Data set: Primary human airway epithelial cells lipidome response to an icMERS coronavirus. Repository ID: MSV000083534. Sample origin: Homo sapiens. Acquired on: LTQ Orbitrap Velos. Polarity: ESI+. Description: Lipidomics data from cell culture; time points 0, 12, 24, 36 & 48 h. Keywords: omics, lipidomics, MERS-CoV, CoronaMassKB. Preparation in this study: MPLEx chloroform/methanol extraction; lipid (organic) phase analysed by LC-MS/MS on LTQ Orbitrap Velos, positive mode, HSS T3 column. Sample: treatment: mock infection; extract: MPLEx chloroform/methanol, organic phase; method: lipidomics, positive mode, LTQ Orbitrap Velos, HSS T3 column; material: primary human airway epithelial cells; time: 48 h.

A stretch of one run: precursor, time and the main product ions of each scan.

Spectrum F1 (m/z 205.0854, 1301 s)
104.115 <20>
107.104 <6>
113.055 <4>
121.134 <24>
145.087 <5>
147.076 <11>
149.034 <100>
149.874 <3>
163.145 <56>
164.061 <16>
178.157 <7>
185.144 <14>
187.178 <85>

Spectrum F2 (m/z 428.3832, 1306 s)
102.136 <6>
129.120 <10>
191.013 <6>
209.150 <11>
242.308 <10>
254.227 <7>
262.901 <9>
269.247 <23>
270.251 <53>
273.275 <6>
283.333 <6>
285.170 <15>
287.116 <7>
297.148 <11>
302.376 <7>
309.300 <77>
313.252 <7>
319.011 <51>
325.285 <6>
341.107 <21>
343.350 <21>
347.169 <9>
351.361 <8>
354.283 <9>
365.410 <15>
368.216 <25>
369.330 <5>
370.425 <20>
372.236 <13>
382.382 <10>
386.308 <6>
392.793 <19>
398.431 <7>
410.354 <100>
411.418 <77>
413.860 <7>

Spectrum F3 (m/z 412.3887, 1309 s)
100.085 <5>
269.215 <5>
272.208 <4>
283.148 <4>
286.227 <4>
289.146 <5>
290.193 <6>
296.359 <5>
299.337 <17>
301.070 <7>
305.258 <4>
313.160 <4>
314.099 <4>
317.104 <4>
319.285 <4>
328.020 <4>
335.125 <8>
336.334 <5>
339.210 <5>
352.243 <36>
353.299 <5>
354.395 <8>
356.426 <15>
366.347 <4>
367.338 <8>
368.246 <7>
370.231 <12>
376.277 <5>
377.279 <11>
380.331 <4>
381.420 <4>
382.381 <5>
393.427 <8>
394.295 <100>
395.284 <98>
396.230 <5>

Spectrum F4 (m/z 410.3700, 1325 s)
170.032 <3>
184.071 <3>
192.196 <3>
209.237 <3>
216.224 <3>
264.184 <4>
279.261 <3>
280.253 <7>
285.779 <6>
290.279 <3>
295.044 <3>
302.238 <3>
309.283 <5>
323.256 <4>
325.072 <3>
325.902 <3>
328.216 <3>
334.388 <4>
347.180 <10>
348.281 <7>
349.892 <10>
352.353 <94>
353.206 <12>
354.310 <13>
364.341 <12>
365.330 <10>
366.386 <5>
369.180 <25>
374.151 <8>
375.355 <9>
376.289 <5>
390.189 <3>
392.354 <100>
393.282 <44>
397.432 <5>
401.282 <4>

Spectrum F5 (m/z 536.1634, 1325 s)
116.107 <24>
117.110 <3>
123.117 <4>
138.049 <3>
142.122 <2>
149.045 <62>
167.055 <25>
184.073 <2>
195.003 <1>
221.084 <12>
223.063 <9>
225.043 <9>
239.095 <6>
281.050 <56>
283.030 <3>
299.061 <100>
320.918 <1>
326.966 <4>
341.016 <6>
344.976 <35>
355.068 <3>
358.845 <1>
359.027 <13>
415.035 <16>
417.856 <5>
470.336 <2>
476.867 <1>

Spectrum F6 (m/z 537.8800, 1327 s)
193.126 <5>
223.133 <2>
281.011 <11>
282.063 <11>
283.073 <11>
295.159 <9>
296.230 <3>
297.237 <3>
299.068 <2>
309.264 <4>
311.201 <2>
313.152 <4>
321.048 <4>
397.360 <2>
399.346 <19>
400.268 <9>
412.414 <2>
416.435 <2>
417.300 <3>
418.508 <2>
449.536 <2>
454.463 <8>
475.732 <2>
477.346 <7>
478.519 <3>
479.435 <3>
499.514 <3>
502.496 <2>
503.511 <3>
504.182 <16>
505.159 <35>
506.172 <2>
510.520 <2>
519.378 <20>
520.233 <74>
521.194 <100>

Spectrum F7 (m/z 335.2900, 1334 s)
95.125 <6>
97.118 <6>
109.106 <10>
123.060 <10>
135.139 <4>
137.096 <10>
141.120 <3>
151.117 <9>
165.084 <6>
173.126 <4>
175.155 <3>
179.187 <8>
187.113 <4>
193.132 <4>
195.191 <5>
201.216 <3>
203.195 <3>
207.149 <7>
209.152 <4>
217.170 <5>
223.232 <5>
233.213 <5>
235.254 <6>
237.275 <8>
251.259 <9>
261.272 <4>
263.326 <3>
265.218 <6>
277.299 <3>
279.256 <11>
289.316 <8>
293.267 <6>
299.274 <19>
307.319 <4>
317.264 <100>
318.198 <6>

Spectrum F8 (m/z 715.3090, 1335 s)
585.444 <1>
616.639 <1>
617.581 <1>
621.264 <2>
622.379 <30>
623.565 <1>
635.387 <14>
642.177 <8>
643.122 <1>
655.307 <1>
657.535 <1>
670.549 <1>
679.599 <1>
696.469 <2>
698.279 <100>
699.088 <6>
700.301 <1>

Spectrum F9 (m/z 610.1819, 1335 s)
149.044 <16>
167.055 <6>
184.073 <2>
221.084 <26>
225.042 <2>
239.094 <16>
268.978 <1>
281.050 <12>
285.009 <28>
299.061 <21>
344.976 <6>
355.069 <100>
359.029 <2>
371.101 <1>
373.081 <2>
400.983 <10>
415.035 <9>
418.994 <9>
489.056 <2>
526.362 <2>

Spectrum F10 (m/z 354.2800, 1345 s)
103.074 <87>
119.131 <1>
175.074 <58>
175.826 <2>
195.177 <1>
253.242 <1>
267.125 <2>
295.118 <2>
298.261 <1>
318.304 <5>
319.294 <6>
322.336 <1>
336.350 <51>
337.321 <100>

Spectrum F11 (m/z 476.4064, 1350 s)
209.159 <5>
235.203 <3>
275.318 <1>
308.321 <2>
321.271 <8>
347.316 <2>
357.212 <1>
363.338 <2>
364.304 <100>
365.356 <7>
403.412 <2>
415.350 <1>
419.145 <3>
420.247 <9>
432.095 <1>
433.320 <2>
441.389 <9>
457.509 <2>
458.371 <6>
459.334 <15>

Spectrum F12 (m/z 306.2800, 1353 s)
67.057 <1>
71.097 <6>
73.099 <1>
95.126 <2>
109.099 <3>
123.093 <8>
126.124 <2>
127.061 <7>
138.147 <5>
141.074 <60>
151.176 <3>
152.188 <12>
161.144 <2>
162.199 <2>
164.193 <3>
169.188 <2>
170.158 <1>
176.230 <4>
179.209 <2>
180.104 <16>
192.224 <4>
194.134 <20>
206.188 <2>
208.241 <4>
225.261 <1>
232.191 <5>
232.815 <1>
234.216 <1>
234.876 <1>
246.299 <3>
248.129 <3>
260.304 <3>
270.312 <1>
271.316 <1>
288.304 <100>
289.238 <8>

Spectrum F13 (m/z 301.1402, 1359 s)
111.112 <5>
135.135 <2>
139.052 <3>
140.174 <2>
143.131 <1>
145.140 <5>
146.870 <2>
149.105 <8>
159.115 <2>
167.113 <2>
171.147 <5>
175.219 <3>
177.151 <1>
188.021 <3>
201.134 <4>
203.120 <2>
205.077 <4>
215.182 <4>
217.144 <22>
218.100 <5>
225.275 <2>
227.217 <10>
230.082 <2>
241.205 <3>
243.202 <3>
245.297 <7>
253.116 <3>
255.299 <6>
257.151 <4>
259.257 <2>
270.273 <2>
270.907 <1>
282.336 <67>
283.271 <100>
284.241 <10>
291.727 <5>

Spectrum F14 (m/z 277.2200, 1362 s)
97.088 <3>
99.125 <2>
107.141 <3>
109.123 <6>
111.135 <12>
131.988 <7>
135.180 <28>
136.149 <2>
149.134 <32>
151.126 <21>
155.176 <5>
161.162 <34>
161.856 <2>
165.151 <33>
175.138 <17>
177.106 <14>
179.199 <9>
181.215 <3>
189.233 <6>
191.200 <10>
203.164 <93>
204.183 <4>
206.143 <2>
207.181 <3>
215.205 <3>
216.231 <2>
217.203 <14>
219.236 <5>
221.256 <6>
231.158 <5>
234.087 <5>
235.203 <6>
248.259 <2>
249.228 <8>
259.237 <100>
260.081 <14>

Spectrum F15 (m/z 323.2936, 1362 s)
95.085 <55>
97.101 <20>
99.080 <11>
107.085 <13>
109.101 <91>
111.080 <11>
111.117 <22>
113.060 <7>
121.101 <29>
123.080 <7>
123.117 <100>
125.096 <12>
127.111 <11>
135.117 <16>
137.096 <13>
137.132 <33>
139.111 <10>
149.132 <15>
151.148 <35>
153.127 <7>
161.132 <8>
163.148 <16>
165.127 <7>
165.163 <18>
167.143 <10>
177.164 <8>
179.179 <12>
191.179 <7>
247.243 <9>
265.252 <55>
267.158 <9>
281.283 <41>
287.273 <8>
305.245 <17>
305.282 <25>
323.292 <81>

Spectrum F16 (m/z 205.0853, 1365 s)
97.124 <8>
104.041 <6>
119.133 <4>
121.106 <16>
123.137 <4>
135.092 <48>
147.108 <11>
149.113 <100>
157.115 <4>
159.183 <9>
163.119 <47>
164.097 <14>
177.183 <22>
187.119 <53>

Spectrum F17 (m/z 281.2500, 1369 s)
97.123 <2>
111.131 <4>
123.096 <8>
125.103 <4>
127.056 <4>
135.123 <1>
137.122 <9>
141.117 <4>
151.136 <9>
151.901 <1>
155.071 <6>
165.114 <12>
169.140 <12>
177.155 <2>
179.166 <11>
183.201 <14>
189.162 <2>
191.224 <1>
193.221 <3>
197.190 <13>
205.075 <3>
206.142 <3>
207.211 <27>
211.175 <9>
221.140 <11>
221.756 <2>
224.208 <5>
225.185 <6>
235.285 <63>
236.155 <1>
238.242 <3>
239.227 <2>
245.254 <13>
246.269 <3>
263.267 <100>
264.213 <14>

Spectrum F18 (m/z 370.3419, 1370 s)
106.894 <3>
107.049 <5>
109.101 <3>
116.968 <20>
118.985 <2>
135.080 <45>
136.083 <29>
140.143 <9>
141.148 <3>
149.059 <18>
149.095 <5>
150.063 <8>
152.080 <2>
156.857 <3>
159.017 <2>
163.076 <3>
183.174 <4>
192.146 <3>
195.036 <100>
205.794 <2>
227.818 <2>
247.167 <7>
248.171 <14>
268.949 <6>
320.753 <2>
328.079 <10>
329.008 <3>
352.323 <5>
352.398 <3>
366.961 <3>

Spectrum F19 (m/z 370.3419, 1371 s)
127.033 <4>
135.089 <14>
140.162 <4>
170.128 <4>
180.118 <8>
195.011 <14>
202.914 <4>
211.137 <5>
227.132 <5>
228.088 <4>
238.194 <4>
241.133 <4>
247.095 <51>
248.129 <100>
253.250 <5>
254.238 <4>
256.239 <5>
257.295 <10>
268.162 <5>
286.138 <6>
294.842 <6>
296.251 <5>
308.123 <4>
310.289 <10>
311.210 <7>
312.226 <5>
314.129 <15>
324.308 <5>
326.241 <5>
327.220 <8>
329.021 <26>
334.224 <4>
335.341 <9>
352.274 <88>
353.228 <89>
361.329 <3>

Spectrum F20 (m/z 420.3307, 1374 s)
171.138 <49>
266.284 <100>
360.838 <2>

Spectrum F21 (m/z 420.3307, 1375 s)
171.137 <39>
266.319 <22>
401.860 <2>
403.300 <100>
420.336 <4>

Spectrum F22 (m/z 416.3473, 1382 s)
176.958 <21>
223.095 <9>
227.265 <8>
228.190 <8>
229.184 <7>
257.225 <7>
279.251 <5>
283.320 <30>
284.275 <7>
294.186 <7>
297.314 <53>
319.229 <10>
328.199 <7>
336.355 <5>
339.390 <6>
342.195 <13>
353.416 <20>
356.204 <18>
357.179 <17>
358.232 <18>
359.151 <9>
360.260 <20>
361.250 <22>
369.315 <5>
370.242 <7>
371.439 <6>
372.138 <7>
372.976 <5>
380.149 <25>
381.243 <13>
384.328 <7>
393.696 <5>
397.348 <7>
398.285 <83>
399.315 <100>
407.201 <20>

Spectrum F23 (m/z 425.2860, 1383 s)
110.979 <6>
169.184 <6>
173.142 <4>
239.207 <5>
254.944 <4>
281.291 <9>
283.308 <5>
293.255 <12>
295.316 <4>
297.305 <5>
299.080 <5>
303.343 <13>
307.349 <4>
309.278 <5>
313.269 <6>
321.227 <7>
337.337 <10>
341.241 <6>
347.270 <6>
349.236 <5>
352.390 <5>
353.311 <4>
361.420 <4>
365.342 <54>
367.311 <12>
369.337 <23>
379.332 <18>
381.299 <7>
383.311 <4>
384.817 <20>
389.400 <17>
393.262 <9>
407.346 <100>
408.401 <29>
416.124 <6>
416.981 <9>

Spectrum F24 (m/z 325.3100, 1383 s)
95.085 <65>
97.101 <55>
99.080 <12>
105.033 <34>
107.086 <10>
109.101 <100>
111.117 <51>
113.096 <11>
121.101 <14>
123.116 <98>
125.132 <17>
127.111 <11>
135.117 <18>
137.132 <60>
141.127 <15>
149.059 <7>
149.132 <28>
151.148 <50>
163.148 <25>
165.163 <36>
177.164 <19>
179.179 <16>
181.159 <14>
183.174 <9>
191.179 <16>
205.100 <13>
205.195 <11>
219.209 <7>
223.206 <7>
247.244 <8>
265.251 <12>
267.243 <8>
289.287 <10>
307.206 <8>
307.258 <11>
307.296 <16>

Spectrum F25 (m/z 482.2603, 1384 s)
95.085 <2>
104.107 <34>
124.937 <2>
133.086 <10>
140.143 <1>
149.060 <1>
167.979 <47>
177.112 <2>
184.073 <7>
185.991 <1>
227.200 <2>
283.175 <3>
421.208 <100>
439.219 <4>
482.261 <67>

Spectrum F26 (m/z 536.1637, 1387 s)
104.107 <30>
149.044 <48>
167.055 <20>
173.080 <1>
184.073 <67>
221.084 <9>
223.063 <10>
225.042 <4>
239.094 <6>
258.108 <1>
281.050 <53>
283.031 <1>
297.082 <1>
299.061 <100>
302.908 <2>
320.918 <3>
322.915 <2>
326.963 <2>
341.017 <6>
344.975 <23>
355.069 <2>
358.844 <2>
359.027 <15>
392.849 <1>
413.322 <1>
415.035 <45>
417.856 <10>
433.848 <1>
451.860 <2>
475.279 <2>
476.869 <11>
493.288 <13>
494.886 <1>
503.106 <3>
518.359 <6>

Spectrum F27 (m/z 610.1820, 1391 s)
149.045 <14>
167.055 <6>
221.084 <25>
225.042 <2>
239.094 <18>
268.977 <1>
281.050 <12>
285.009 <32>
299.061 <21>
344.975 <5>
355.069 <100>
371.099 <1>
373.081 <1>
400.984 <8>
415.035 <10>
418.994 <9>
489.054 <2>
525.378 <2>

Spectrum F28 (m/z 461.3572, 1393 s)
93.971 <31>
106.895 <46>
123.116 <31>
124.116 <29>
127.156 <28>
256.876 <26>
336.841 <47>
338.716 <31>
341.023 <32>
343.134 <37>
349.945 <24>
350.266 <77>
359.030 <32>
374.349 <32>
419.245 <100>
444.345 <31>
444.392 <40>
458.110 <25>

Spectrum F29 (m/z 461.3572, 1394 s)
137.167 <2>
169.036 <4>
170.206 <3>
207.218 <2>
238.176 <2>
265.201 <2>
287.333 <3>
332.707 <2>
343.162 <3>
350.356 <4>
351.356 <4>
355.889 <3>
361.217 <3>
363.148 <2>
377.090 <3>
378.381 <2>
385.305 <2>
400.735 <3>
401.768 <6>
402.686 <6>
403.453 <6>
404.319 <6>
405.373 <7>
406.387 <2>
417.320 <4>
418.386 <3>
419.388 <10>
420.281 <4>
421.376 <2>
426.189 <3>
427.335 <8>
443.355 <2>
444.438 <40>
445.176 <100>
446.250 <2>
453.724 <5>

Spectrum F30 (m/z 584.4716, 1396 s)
133.092 <2>
177.143 <2>
221.264 <1>
326.765 <1>
341.239 <1>
353.341 <2>
371.281 <100>
372.308 <2>
384.665 <2>
465.503 <2>
499.409 <3>
500.339 <1>
508.460 <1>
521.369 <2>
524.217 <3>
526.491 <2>
527.299 <1>
528.286 <2>
541.541 <4>
548.706 <2>
549.574 <2>
556.444 <3>
565.561 <1>
566.534 <11>
567.530 <51>
568.561 <2>
